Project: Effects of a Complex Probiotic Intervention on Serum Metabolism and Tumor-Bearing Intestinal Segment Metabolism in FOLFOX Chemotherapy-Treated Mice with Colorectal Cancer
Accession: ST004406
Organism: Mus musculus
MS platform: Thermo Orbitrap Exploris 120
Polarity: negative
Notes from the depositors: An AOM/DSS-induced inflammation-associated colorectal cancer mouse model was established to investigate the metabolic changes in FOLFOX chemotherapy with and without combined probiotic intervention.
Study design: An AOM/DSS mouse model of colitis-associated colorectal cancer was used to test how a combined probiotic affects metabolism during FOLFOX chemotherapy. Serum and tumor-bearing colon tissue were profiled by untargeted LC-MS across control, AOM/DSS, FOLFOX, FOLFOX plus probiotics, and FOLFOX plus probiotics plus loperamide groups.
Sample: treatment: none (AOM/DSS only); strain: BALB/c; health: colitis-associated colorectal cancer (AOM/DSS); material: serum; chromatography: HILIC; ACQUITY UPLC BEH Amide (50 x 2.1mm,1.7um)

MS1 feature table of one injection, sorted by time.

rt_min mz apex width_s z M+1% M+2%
0.06 277.180 2.2e4 8 - - -
0.07 129.019 4.7e4 7 - - -
0.10 749.361 2.6e4 7 - - -
0.13 208.013 2.3e4 9 - - -
0.17 271.939 2.3e4 3 - - -
0.19 248.972 2.2e5 2 - - -
0.22 98.948 1.4e6 3 - - -
0.22 73.029 1.1e6 10 - - -
0.23 109.029 1.7e6 4 - - -
0.23 269.043 1.4e6 4 - - -
0.23 335.022 1.0e6 4 - - -
0.25 174.981 6.5e5 6 - - -
0.26 294.004 1.7e6 3 - - -
0.28 261.006 9.3e5 6 - - -
0.34 101.024 1.1e6 4 - - -
0.37 579.437 8.7e5 8 - - -
0.40 472.289 1.3e6 3 - - -
0.41 507.440 1.6e6 3 - - -
0.42 899.528 1.0e6 2 - - -
0.43 239.126 1.7e6 3 - - -
0.43 211.133 1.5e6 3 - - -
0.43 325.273 1.2e6 3 - - -
0.43 353.231 9.9e5 3 - - -
0.43 901.540 9.9e5 9 - - -
0.43 283.227 8.5e5 3 - - -
0.43 445.188 6.7e5 3 - - -
0.43 861.539 6.4e5 3 - - -
0.43 179.988 5.2e5 13 - - -
0.44 265.179 1.8e6 3 - - -
0.44 163.112 1.6e6 2 - - -
0.44 263.164 1.5e6 2 - - -
0.44 503.408 1.3e6 5 1 37 -
0.44 231.076 1.1e6 2 - - -
0.44 477.393 1.0e6 3 1 44 -
0.44 449.362 7.3e5 17 - - -
0.44 291.195 6.8e5 3 - - -
0.45 279.159 1.8e6 3 - - -
0.45 183.102 1.5e6 4 - - -
0.45 449.149 1.4e6 5 - - -
0.45 475.377 9.3e5 7 - - -
0.45 447.346 9.2e5 4 - - -
0.45 505.424 9.0e5 7 - - -
0.45 445.330 8.7e5 6 - - -
0.45 164.034 8.2e5 3 - - -
0.45 267.159 6.7e5 5 - - -
0.45 172.957 6.3e5 9 - - -
0.45 499.377 6.1e5 3 - - -
0.45 257.211 5.4e5 3 - - -
0.45 362.238 4.7e5 5 - - -
0.45 76.970 4.7e5 8 - - -
0.45 159.064 4.0e5 11 - - -
0.45 379.224 3.3e5 7 - - -
0.45 549.392 2.9e5 3 - - -
0.45 112.987 2.5e5 7 - - -
0.46 331.190 1.5e6 3 - - -
0.46 463.131 1.0e6 3 - - -
0.46 155.107 7.5e5 4 - - -
0.46 365.195 5.9e5 4 - - -
0.46 347.184 4.4e5 4 - - -
0.46 795.558 3.7e5 6 - - -
0.46 793.538 3.5e5 7 - - -
0.46 577.372 3.4e5 3 - - -
0.46 365.266 3.3e5 6 - - -
0.47 379.056 1.6e6 3 - - -
0.47 284.960 1.1e6 5 - - -
0.47 465.129 9.9e5 3 - - -
0.47 429.299 9.2e5 3 - - -
0.47 286.958 8.8e5 4 - - -
0.47 78.915 5.6e5 2 - - -
0.47 783.478 5.2e5 4 - - -
0.47 525.286 3.2e5 3 - - -
0.47 141.091 3.0e5 4 - - -
0.47 411.962 3.0e5 3 - - -
0.47 153.019 2.9e5 4 - - -
0.48 866.506 1.7e6 4 1 44 -
0.48 836.476 1.4e6 4 1 48 102
0.48 864.506 1.4e6 4 1 52 -
0.48 160.842 1.4e6 3 - - -
0.48 184.822 1.4e6 3 - - -
0.48 273.974 1.3e6 5 - - -
0.48 180.826 1.3e6 3 - - -
0.48 213.148 1.3e6 4 - - -
0.48 725.554 1.2e6 3 - - -
0.48 840.492 1.1e6 4 1 41 -
0.48 174.055 1.1e6 4 - - -
0.48 198.798 9.8e5 3 - - -
0.48 959.608 9.4e5 4 1 69 -
0.48 284.053 9.4e5 3 - - -
0.48 890.505 8.4e5 5 1 46 -
0.48 178.843 7.7e5 4 - - -
0.48 961.622 7.6e5 4 - - -
0.48 158.844 7.5e5 3 - - -
0.48 180.841 7.4e5 4 - - -
0.48 140.918 7.3e5 3 - - -
0.48 224.032 7.2e5 4 - - -
0.48 395.161 6.8e5 2 - - -
0.48 269.942 6.6e5 4 - - -
0.48 101.060 6.4e5 5 - - -
0.48 162.840 6.2e5 3 - - -
0.48 860.477 6.2e5 4 1 57 101
0.48 1011.638 5.5e5 6 1 56 -
0.48 868.522 5.4e5 4 - - -
0.48 751.573 5.3e5 3 - - -
0.48 233.931 5.0e5 3 - - -
0.48 200.796 5.0e5 3 - - -
0.48 196.800 4.7e5 3 - - -
0.48 884.478 3.3e5 3 - - -
0.48 886.480 3.2e5 4 - - -
0.48 181.086 3.0e5 3 - - -
0.48 395.107 2.9e5 3 - - -
0.48 162.919 2.5e5 3 - - -
0.48 887.546 2.1e5 3 - - -
0.48 249.024 2.0e5 7 - - -
0.50 987.638 1.4e6 4 1 47 -
0.50 271.976 1.4e6 6 - - -
0.50 80.913 9.1e5 3 - - -
0.50 529.424 9.1e5 9 1 46 -
0.50 697.522 8.1e5 3 - - -
0.50 140.986 7.9e5 5 - - -
0.50 888.506 6.8e5 5 1 70 -
0.50 711.537 5.2e5 3 - - -
0.50 267.945 5.2e5 5 - - -
0.50 695.507 5.0e5 3 - - -
0.50 983.607 4.9e5 5 1 61 -
0.50 240.005 4.3e5 5 - - -
0.50 451.377 4.2e5 8 - - -
0.50 243.964 3.7e5 3 - - -
0.50 985.621 3.6e5 3 - - -
0.50 197.042 3.0e5 4 - - -
0.50 165.893 2.9e5 5 - - -
0.50 393.299 2.6e5 5 - - -
0.51 423.237 1.7e6 3 - - -
0.51 311.221 1.5e6 10 1 20 -
0.51 258.963 1.2e6 4 - - -
0.51 256.965 1.2e6 4 - - -
0.51 281.174 5.8e5 5 - - -
0.51 869.671 5.6e5 5 - - -
0.51 419.315 3.6e5 5 - - -
0.51 527.408 3.4e5 7 - - -
0.51 900.631 3.1e5 4 - - -
0.51 163.895 2.7e5 4 - - -
0.51 916.559 2.2e5 4 - - -
0.52 871.688 1.3e6 9 1 50 -
0.52 155.001 8.9e5 11 - - -
0.52 496.271 8.4e5 5 1 34 -
0.52 312.253 3.5e5 3 - - -
0.52 792.531 3.3e5 3 - - -
0.52 226.955 2.9e5 3 - - -
0.52 208.064 2.3e5 3 - - -
0.52 843.655 2.1e5 3 - - -
0.53 761.579 1.4e6 9 1 47 16
0.53 189.003 1.3e6 3 - - -
0.53 473.361 1.0e6 7 1 33 -
0.53 820.556 7.7e5 8 - - -
0.53 161.008 5.2e5 3 - - -
0.53 846.575 5.0e5 7 - - -
0.53 792.573 4.5e5 7 1 35 -
0.53 759.564 2.4e5 3 - - -
0.54 847.578 1.1e6 9 - - -
0.54 217.002 9.5e5 9 - - -
0.54 156.990 7.4e5 9 - - -
0.54 295.153 5.8e5 7 - - -
0.54 207.050 5.5e5 16 - - -
0.54 145.036 3.3e5 3 - - -
0.54 946.563 3.2e5 3 - - -
0.54 169.849 3.0e5 5 - - -
0.54 789.609 2.9e5 5 - - -
0.54 197.117 2.2e5 5 - - -
0.55 164.034 1.5e6 4 - - -
0.55 215.164 1.1e6 4 - - -
0.55 333.205 9.4e5 6 - - -
0.55 147.029 8.7e5 6 - - -
0.55 211.071 5.9e5 3 - - -
0.55 531.298 5.9e5 5 - - -
0.55 271.100 4.9e5 3 - - -
0.55 367.211 4.4e5 8 - - -
0.55 127.076 2.9e5 3 - - -
0.55 228.027 2.8e5 3 - - -
0.55 151.947 2.7e5 10 - - -
0.55 201.024 2.7e5 4 - - -
0.55 471.345 2.0e5 5 - - -
0.56 880.641 1.8e6 3 1 52 -
0.56 908.673 1.0e6 3 - - -
0.56 874.594 8.9e5 3 1 56 -
0.56 914.586 7.4e5 2 - - -
0.56 255.086 7.0e5 5 - - -
0.56 143.082 5.9e5 3 - - -
0.56 180.033 5.9e5 4 - - -
0.56 573.450 5.9e5 11 - - -
0.56 950.608 5.9e5 3 - - -
0.56 974.597 4.3e5 3 - - -
0.56 986.626 4.2e5 3 - - -
0.56 241.143 3.5e5 6 - - -
0.56 227.128 3.5e5 7 - - -
0.56 457.330 2.9e5 3 - - -
0.56 98.024 2.1e5 9 - - -
0.56 419.226 2.0e5 3 - - -
0.57 99.178 1.8e6 3 - - -
0.57 895.577 1.6e6 3 1 59 -
0.57 327.107 8.0e5 3 - - -
0.57 998.592 7.5e5 3 - - -
0.57 89.175 6.3e5 3 - - -
0.57 545.258 5.3e5 3 - - -
0.57 431.190 5.3e5 3 - - -
0.57 591.460 5.2e5 5 - - -
0.57 293.086 4.9e5 7 - - -
0.57 589.444 4.4e5 6 - - -
0.57 377.267 4.2e5 3 - - -
0.57 203.103 3.9e5 3 - - -
0.57 391.283 2.9e5 6 - - -
0.57 233.153 2.8e5 4 - - -
0.57 91.055 2.7e5 3 - - -
0.57 175.097 2.7e5 3 - - -
0.57 450.365 2.0e5 5 - - -
0.58 952.586 1.5e6 3 1 51 -
0.58 96.288 1.4e6 3 - - -
0.58 788.556 1.0e6 3 - - -
0.58 86.172 1.0e6 3 - - -
0.58 537.413 9.5e5 6 - - -
0.58 956.618 8.8e5 7 1 77 -
0.58 834.633 8.8e5 3 1 44 -
0.58 579.496 7.9e5 5 1 48 -
0.58 96.399 7.7e5 3 - - -
0.58 523.252 6.7e5 3 - - -
0.58 943.598 6.2e5 3 - - -
0.58 86.508 6.2e5 4 - - -
0.58 547.434 6.1e5 10 1 56 -
0.58 798.540 5.9e5 3 - - -
0.58 967.597 5.5e5 3 - - -
0.58 89.399 5.0e5 3 - - -
0.58 249.076 4.2e5 5 - - -
0.58 194.048 3.8e5 7 - - -
0.58 563.429 3.6e5 4 - - -
0.58 187.096 3.0e5 4 - - -
0.58 970.560 2.8e5 4 - - -
0.60 770.509 1.6e6 3 1 50 -
0.60 924.555 1.6e6 4 1 52 -
0.60 96.175 1.6e6 3 - - -
0.60 83.057 1.2e6 3 - - -
0.60 790.573 1.2e6 3 1 34 -
0.60 954.601 1.1e6 3 1 57 -
0.60 764.556 1.1e6 4 1 46 -
0.60 157.007 9.3e5 3 - - -
0.60 83.505 8.1e5 3 - - -
0.60 862.556 8.0e5 3 - - -
0.60 939.564 5.7e5 3 1 77 -
0.60 353.231 5.0e5 4 - - -
0.60 85.836 4.8e5 3 - - -
0.60 483.114 3.7e5 4 - - -
0.60 336.146 3.4e5 5 - - -
0.60 982.638 3.0e5 3 - - -
0.60 97.040 2.9e5 5 - - -
0.60 574.452 2.9e5 8 - - -
0.60 545.419 2.8e5 7 - - -
0.60 594.479 2.5e5 7 - - -
0.61 301.102 1.7e6 3 - - -
0.61 535.398 1.5e6 3 - - -
0.61 720.494 1.4e6 5 1 39 -
0.61 926.568 1.2e6 4 - - -
0.61 86.284 1.1e6 5 - - -
0.61 766.570 9.6e5 5 - - -
0.61 83.170 9.5e5 5 - - -
0.61 744.494 8.3e5 3 1 52 -
0.61 958.636 8.3e5 5 - - -
0.61 80.390 7.9e5 4 - - -
0.61 915.560 6.6e5 9 - - -
0.61 201.112 6.2e5 10 - - -
0.61 941.580 5.5e5 3 - - -
0.61 83.281 5.3e5 5 - - -
0.61 86.396 5.0e5 4 - - -
0.61 421.330 4.0e5 9 - - -
0.61 969.612 3.9e5 5 - - -
0.61 135.044 2.0e5 5 - - -
0.62 93.621 1.6e6 3 - - -
0.62 708.493 1.4e6 4 1 35 -
0.62 788.515 1.2e6 5 1 51 -
0.62 734.508 1.1e6 5 1 52 -
0.62 93.733 1.0e6 3 - - -
0.62 718.477 7.4e5 4 1 51 -
0.62 267.071 5.4e5 7 - - -
0.62 551.465 5.3e5 9 - - -
0.62 145.086 3.5e5 5 - - -
0.62 496.244 2.3e5 6 - - -
0.63 91.066 1.5e6 5 - - -
0.63 145.050 8.6e5 7 - - -
0.64 519.403 1.3e6 9 1 53 -
0.64 166.050 1.3e6 4 - - -
0.64 240.159 1.3e6 6 - - -
0.64 799.557 1.0e6 5 - - -
0.64 902.570 9.9e5 5 1 59 -
0.64 132.074 7.9e5 19 - - -
0.64 254.175 6.5e5 6 - - -
0.64 343.102 6.3e5 5 - - -
0.64 465.356 4.9e5 9 - - -
0.64 891.568 2.9e5 3 - - -
0.65 252.159 1.8e6 4 - - -
0.65 684.494 1.6e6 3 - - -
0.65 696.493 1.5e6 3 - - -
0.65 906.604 1.5e6 4 1 70 -
0.65 266.138 1.4e6 5 - - -
0.65 904.587 1.4e6 5 1 59 -
0.65 876.554 1.3e6 4 1 47 -
0.65 142.060 1.3e6 4 - - -
0.65 117.070 1.2e6 6 - - -
0.65 228.159 1.2e6 7 - - -
0.65 686.510 1.1e6 3 - - -
0.65 147.011 9.5e5 11 - - -
0.65 710.509 9.5e5 3 - - -
0.65 304.235 9.3e5 3 - - -
0.65 80.951 9.0e5 3 - - -
0.65 670.478 8.9e5 2 - - -
0.65 83.618 8.2e5 5 - - -
0.65 85.171 8.1e5 3 - - -
0.65 593.476 7.8e5 9 - - -
0.65 501.298 7.8e5 3 - - -
0.65 239.127 7.8e5 5 - - -
0.65 77.612 7.8e5 3 - - -
0.65 305.247 7.5e5 4 - - -
0.65 130.065 7.5e5 4 - - -
0.65 694.478 7.5e5 4 - - -
0.65 80.727 6.9e5 3 - - -
0.65 549.449 6.7e5 9 - - -
0.65 86.732 6.3e5 5 - - -
0.65 491.372 6.3e5 5 - - -
0.65 505.278 6.0e5 11 - - -
0.65 944.583 6.0e5 5 - - -
0.65 77.836 5.9e5 3 - - -
0.65 80.503 5.6e5 3 - - -
0.65 932.615 5.1e5 4 - - -
0.65 339.107 4.9e5 5 - - -
0.65 254.219 4.3e5 5 - - -
0.65 86.024 4.1e5 27 - - -
0.65 786.503 4.1e5 12 - - -
0.65 83.729 3.5e5 3 - - -
0.65 471.346 3.1e5 6 - - -
0.65 429.283 2.9e5 7 - - -
0.66 331.190 1.6e6 4 - - -
0.66 920.580 1.5e6 3 1 41 -
0.66 784.618 1.3e6 3 1 36 -
0.66 82.504 1.2e6 3 - - -
0.66 335.221 1.1e6 3 - - -
0.66 161.998 1.1e6 4 - - -
0.66 73.029 1.1e6 21 - - -
0.66 507.221 1.1e6 5 - - -
0.66 107.050 9.8e5 5 - - -
0.66 389.267 9.7e5 3 - - -
0.66 521.419 9.5e5 10 1 47 -
0.66 770.567 9.5e5 5 - - -
0.66 241.071 9.1e5 8 - - -
0.66 672.494 9.0e5 3 - - -
0.66 860.563 8.5e5 3 1 50 -
0.66 359.185 8.0e5 5 - - -
0.66 227.200 7.6e5 6 - - -
0.66 916.561 7.2e5 7 - - -
0.66 946.561 7.2e5 5 1 39 -
0.66 329.231 6.8e5 5 - - -
0.66 892.551 6.5e5 3 - - -
0.66 88.064 6.4e5 5 - - -
0.66 127.947 6.4e5 14 - - -
0.66 214.144 6.3e5 7 - - -
0.66 287.006 5.9e5 6 - - -
0.66 674.510 5.9e5 3 - - -
0.66 199.133 5.8e5 4 - - -
0.66 447.167 5.8e5 4 - - -
0.66 517.387 5.4e5 7 - - -
0.66 147.044 5.3e5 3 - - -
0.66 880.586 5.2e5 3 - - -
0.66 90.950 4.9e5 5 - - -
0.66 862.574 4.7e5 5 - - -
0.66 894.571 4.6e5 3 - - -
0.66 855.499 4.6e5 7 - - -
0.66 965.626 4.3e5 5 - - -
0.66 948.575 4.1e5 5 - - -
0.66 729.525 4.1e5 3 - - -
0.66 183.102 4.1e5 4 - - -
0.66 250.143 4.0e5 9 - - -
0.66 493.387 3.9e5 9 - - -
0.66 297.242 3.9e5 4 - - -
0.66 238.107 3.7e5 3 - - -
0.66 111.008 3.4e5 22 - - -
0.66 103.039 3.2e5 19 - - -
0.66 959.594 3.1e5 7 - - -
0.66 881.516 2.9e5 9 - - -
0.66 147.946 2.7e5 28 - - -
0.67 349.148 1.7e6 4 - - -
0.67 103.003 1.5e6 7 - - -
0.67 201.148 1.4e6 4 - - -
0.67 173.008 9.5e5 21 - - -
0.67 157.086 9.0e5 6 - - -
0.67 175.024 8.7e5 7 - - -
0.67 205.034 6.2e5 7 - - -
0.67 449.237 5.7e5 4 - - -
0.67 269.174 5.5e5 5 - - -
0.67 83.013 4.5e5 7 - - -
0.67 523.434 4.1e5 9 - - -
0.67 105.019 3.8e5 7 - - -
0.67 185.117 3.7e5 13 - - -
0.67 79.957 3.7e5 7 - - -
0.67 259.190 3.2e5 6 - - -
0.67 115.003 3.1e5 17 - - -
